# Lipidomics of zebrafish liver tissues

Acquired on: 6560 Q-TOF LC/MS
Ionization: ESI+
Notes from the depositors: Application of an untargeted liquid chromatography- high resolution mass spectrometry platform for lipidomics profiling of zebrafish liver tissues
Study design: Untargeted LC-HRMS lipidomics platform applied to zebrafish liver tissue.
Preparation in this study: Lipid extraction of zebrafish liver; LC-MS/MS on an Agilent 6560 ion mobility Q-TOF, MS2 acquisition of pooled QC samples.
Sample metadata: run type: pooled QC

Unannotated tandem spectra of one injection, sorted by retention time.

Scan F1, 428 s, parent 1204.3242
[371.1022, 100.0]; [445.1189, 69.8]; [355.0706, 61.5]; [429.0897, 36.5]; [281.0505, 31.8]; [503.1078, 11.2]; [341.0161, 10.4]; [519.1359, 7.8]; [266.9959, 6.8]; [223.0613, 6.5]; [356.0664, 6.0]; [372.1019, 5.6]; [446.1213, 4.8]; [430.0896, 4.4]

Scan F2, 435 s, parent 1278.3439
[371.1019, 100.0]; [445.1194, 75.5]; [429.0885, 57.8]; [355.0705, 46.6]; [281.0488, 25.4]; [73.0462, 17.1]; [503.1032, 16.8]; [341.0132, 13.2]; [519.1357, 9.3]; [223.0621, 7.3]; [282.0455, 7.1]; [364.2664, 5.5]; [577.1180, 5.5]; [266.9969, 5.4]

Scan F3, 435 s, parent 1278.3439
[371.1016, 100.0]; [445.1179, 64.0]; [355.0711, 37.4]; [429.0823, 16.3]; [519.1334, 13.0]; [299.0617, 12.7]; [281.0509, 12.1]; [297.0840, 10.2]; [446.1139, 8.3]; [593.1461, 7.6]; [372.1023, 6.6]; [266.9951, 6.2]; [356.0607, 5.3]; [521.1194, 4.0]

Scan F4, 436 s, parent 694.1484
[694.1405, 100.0]; [396.3536, 16.1]; [658.5860, 15.9]; [395.3484, 13.8]; [175.1468, 12.2]; [397.2733, 11.6]; [659.5924, 9.3]; [338.2756, 8.7]; [149.1283, 8.5]; [657.5700, 8.4]; [337.2729, 7.8]; [336.2516, 7.7]; [262.2206, 6.3]; [161.1299, 5.1]

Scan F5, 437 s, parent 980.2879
[429.0894, 100.0]; [281.0508, 96.7]; [355.0695, 79.9]; [221.0849, 42.0]; [503.1063, 37.1]; [980.2766, 21.2]; [341.0187, 20.3]; [207.0288, 14.2]; [415.0341, 11.7]; [133.0131, 10.6]; [147.0647, 8.6]; [400.9790, 7.9]; [430.0850, 7.6]; [73.0460, 7.5]

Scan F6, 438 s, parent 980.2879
[980.2781, 100.0]; [503.1077, 28.8]; [429.0883, 26.1]; [355.0703, 24.0]; [281.0501, 21.3]; [221.0844, 20.6]; [430.0916, 7.5]; [577.1260, 7.0]; [520.2318, 5.3]; [726.1594, 5.2]; [963.2515, 4.9]; [73.0484, 4.9]; [282.0460, 4.7]; [208.0292, 4.4]

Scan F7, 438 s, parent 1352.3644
[371.1008, 100.0]; [445.1196, 69.7]; [429.0872, 39.8]; [355.0698, 31.0]; [281.0524, 17.3]; [519.1407, 13.8]; [503.1032, 8.1]; [266.9975, 6.9]; [372.0953, 6.4]; [446.1220, 6.1]; [341.0161, 5.8]; [73.0477, 5.4]; [356.0658, 5.2]; [415.0344, 5.2]

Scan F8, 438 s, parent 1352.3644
[371.1007, 100.0]; [445.1204, 73.4]; [429.0875, 48.8]; [355.0687, 47.0]; [519.1438, 16.3]; [297.0829, 15.8]; [281.0529, 13.0]; [372.1034, 11.6]; [430.0909, 5.2]; [356.0676, 5.0]; [577.1636, 4.2]; [578.1227, 4.0]; [839.6742, 3.5]; [295.1058, 3.4]

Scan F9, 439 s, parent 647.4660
[647.4580, 100.0]; [291.1139, 7.5]; [441.2797, 3.9]; [89.0608, 3.3]; [645.8209, 3.0]; [631.4970, 2.7]; [133.1003, 2.5]; [184.0732, 2.0]; [591.4047, 1.7]; [347.1891, 1.1]; [629.6030, 0.8]

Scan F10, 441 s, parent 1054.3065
[355.0693, 100.0]; [281.0509, 67.4]; [221.0848, 53.8]; [503.1086, 49.0]; [429.0883, 43.1]; [1054.2928, 40.1]; [207.0296, 20.4]; [295.0987, 15.7]; [147.0642, 14.9]; [577.1265, 13.9]; [369.1197, 12.0]; [73.0472, 10.9]; [341.0188, 10.9]; [504.1083, 9.9]

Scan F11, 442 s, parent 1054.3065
[1054.2964, 100.0]; [355.0703, 43.0]; [429.0876, 22.6]; [221.0836, 16.5]; [281.0501, 12.6]; [503.1091, 11.5]; [207.0335, 7.1]; [356.0690, 5.3]; [430.0914, 4.4]; [504.1059, 4.3]; [73.0462, 4.0]; [577.1270, 4.0]; [295.1063, 3.8]; [400.9852, 3.1]

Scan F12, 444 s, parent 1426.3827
[371.1007, 100.0]; [445.1198, 76.7]; [355.0696, 66.5]; [429.0886, 40.5]; [281.0492, 25.3]; [341.0167, 21.6]; [73.0468, 16.0]; [221.0826, 13.9]; [446.1178, 8.4]; [503.0215, 7.7]; [503.1024, 7.5]; [799.1801, 7.3]; [372.1024, 7.3]; [356.0668, 6.8]

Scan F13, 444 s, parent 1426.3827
[371.1002, 100.0]; [445.1201, 87.5]; [429.0897, 31.8]; [355.0678, 25.8]; [281.0509, 21.2]; [341.0196, 14.5]; [266.9949, 14.3]; [372.0985, 9.5]; [503.1023, 8.9]; [430.0902, 5.0]; [297.0833, 4.8]; [815.1979, 4.2]; [446.1250, 2.3]

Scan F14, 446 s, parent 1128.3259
[429.0880, 100.0]; [355.0694, 57.1]; [221.0831, 42.9]; [281.0507, 31.1]; [1128.3125, 26.0]; [503.1073, 18.7]; [295.1019, 17.3]; [147.0652, 11.2]; [341.0172, 10.6]; [430.0862, 10.1]; [651.1393, 7.8]; [1111.2847, 6.1]; [207.0310, 5.7]; [369.1191, 5.3]

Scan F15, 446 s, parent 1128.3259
[1128.3145, 100.0]; [355.0686, 22.4]; [429.0883, 20.9]; [221.0833, 14.4]; [295.1019, 8.7]; [281.0504, 8.7]; [503.1095, 7.0]; [356.0674, 5.5]; [430.0889, 4.8]; [1111.2834, 3.9]; [341.0162, 3.0]; [73.0449, 2.4]; [222.0894, 1.8]; [489.0559, 1.4]

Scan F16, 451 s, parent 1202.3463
[429.0883, 100.0]; [355.0698, 75.9]; [221.0836, 55.3]; [281.0506, 52.5]; [503.1054, 34.4]; [341.0190, 15.3]; [295.1024, 13.2]; [147.0648, 11.3]; [356.0705, 9.3]; [207.0307, 8.0]; [369.1259, 6.6]; [73.0474, 6.5]; [504.1115, 6.2]; [1185.3164, 5.2]

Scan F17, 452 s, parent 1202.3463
[355.0696, 100.0]; [429.0890, 93.8]; [503.1056, 78.7]; [221.0847, 46.7]; [281.0496, 39.6]; [295.1026, 37.3]; [356.0671, 18.0]; [207.0313, 16.7]; [73.0452, 15.3]; [1185.3135, 14.9]; [369.1234, 14.7]; [430.0868, 10.2]; [341.0149, 8.8]; [400.9816, 8.1]

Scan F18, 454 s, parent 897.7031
[897.6941, 100.0]; [619.4620, 2.4]; [563.5449, 2.0]; [645.4688, 1.8]; [184.0738, 1.7]; [575.4992, 1.5]; [613.4798, 1.2]

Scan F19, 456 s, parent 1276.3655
[355.0702, 100.0]; [429.0879, 82.1]; [221.0851, 64.7]; [281.0507, 51.2]; [503.1071, 42.2]; [295.1026, 18.8]; [356.0733, 11.1]; [369.1241, 10.5]; [341.0153, 10.0]; [415.0387, 7.8]; [504.1071, 7.1]; [577.1222, 6.8]; [147.0642, 6.1]; [282.0498, 5.6]

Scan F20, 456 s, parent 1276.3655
[429.0879, 100.0]; [355.0692, 81.2]; [503.1089, 63.1]; [221.0836, 47.7]; [281.0506, 32.5]; [207.0311, 24.1]; [295.1008, 18.7]; [369.1209, 18.5]; [282.0531, 12.3]; [504.1099, 10.9]; [577.1199, 7.5]; [147.0621, 5.9]; [430.0870, 5.0]; [266.9977, 4.7]

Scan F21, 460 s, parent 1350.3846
[355.0705, 100.0]; [429.0910, 75.5]; [281.0487, 56.8]; [221.0837, 47.7]; [503.1053, 42.6]; [147.0646, 25.4]; [430.0877, 24.4]; [295.1012, 17.5]; [356.0706, 17.5]; [341.0190, 15.3]; [369.1213, 15.1]; [577.1196, 10.4]; [266.9989, 10.1]; [207.0309, 8.9]

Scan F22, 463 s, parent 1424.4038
[355.0682, 100.0]; [429.0884, 84.1]; [281.0519, 80.6]; [221.0836, 49.6]; [503.1085, 42.9]; [295.1036, 24.4]; [341.0204, 21.8]; [369.1240, 18.1]; [430.0925, 12.6]; [296.1013, 11.9]; [207.0291, 11.6]; [577.1201, 11.2]; [147.0641, 7.8]; [222.0865, 7.3]

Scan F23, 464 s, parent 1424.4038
[355.0711, 100.0]; [429.0870, 85.1]; [281.0510, 60.9]; [503.1058, 52.7]; [221.0849, 50.0]; [295.1017, 39.3]; [577.1262, 27.3]; [504.1143, 16.0]; [341.0203, 13.8]; [147.0664, 11.6]; [369.1205, 10.6]; [207.0228, 10.0]; [430.0798, 5.8]; [725.1558, 5.3]

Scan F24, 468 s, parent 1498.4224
[355.0707, 100.0]; [281.0510, 97.2]; [221.0845, 91.5]; [429.0881, 83.1]; [503.1087, 59.2]; [295.1025, 32.5]; [369.1207, 28.1]; [356.0687, 24.0]; [147.0647, 17.6]; [207.0319, 14.7]; [341.0163, 13.9]; [415.0349, 10.8]; [577.1224, 9.5]; [222.0814, 9.3]

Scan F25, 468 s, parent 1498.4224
[355.0698, 100.0]; [429.0883, 72.6]; [281.0513, 54.0]; [221.0845, 53.8]; [503.1090, 34.8]; [73.0471, 31.7]; [577.1216, 18.1]; [295.1003, 17.2]; [369.1226, 11.3]; [415.0358, 11.1]; [341.0154, 10.7]; [207.0321, 10.5]; [430.0833, 9.5]; [861.1135, 6.3]

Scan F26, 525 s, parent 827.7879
[553.5120, 100.0]; [827.7792, 45.9]; [83.0831, 13.3]; [554.5119, 12.5]; [299.2559, 11.8]; [552.5066, 7.8]; [216.8649, 2.0]

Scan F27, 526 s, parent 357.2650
[357.2643, 100.0]; [296.2944, 11.5]; [315.1774, 5.0]

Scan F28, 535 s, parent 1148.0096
[1147.9973, 100.0]; [165.0908, 45.5]; [717.6143, 10.1]; [429.3748, 9.5]; [710.7352, 5.3]; [718.6158, 2.5]

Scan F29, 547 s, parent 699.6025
[699.5951, 100.0]; [429.3011, 24.0]; [97.1010, 16.1]; [430.3061, 16.0]; [104.9990, 14.6]; [357.2818, 12.8]; [108.0200, 5.6]; [294.9500, 4.9]; [183.1002, 4.8]; [681.5750, 3.2]; [683.5895, 2.9]; [89.0049, 2.9]; [125.1300, 2.6]; [113.1308, 1.9]

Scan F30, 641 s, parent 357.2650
[357.2620, 100.0]; [133.0878, 12.5]
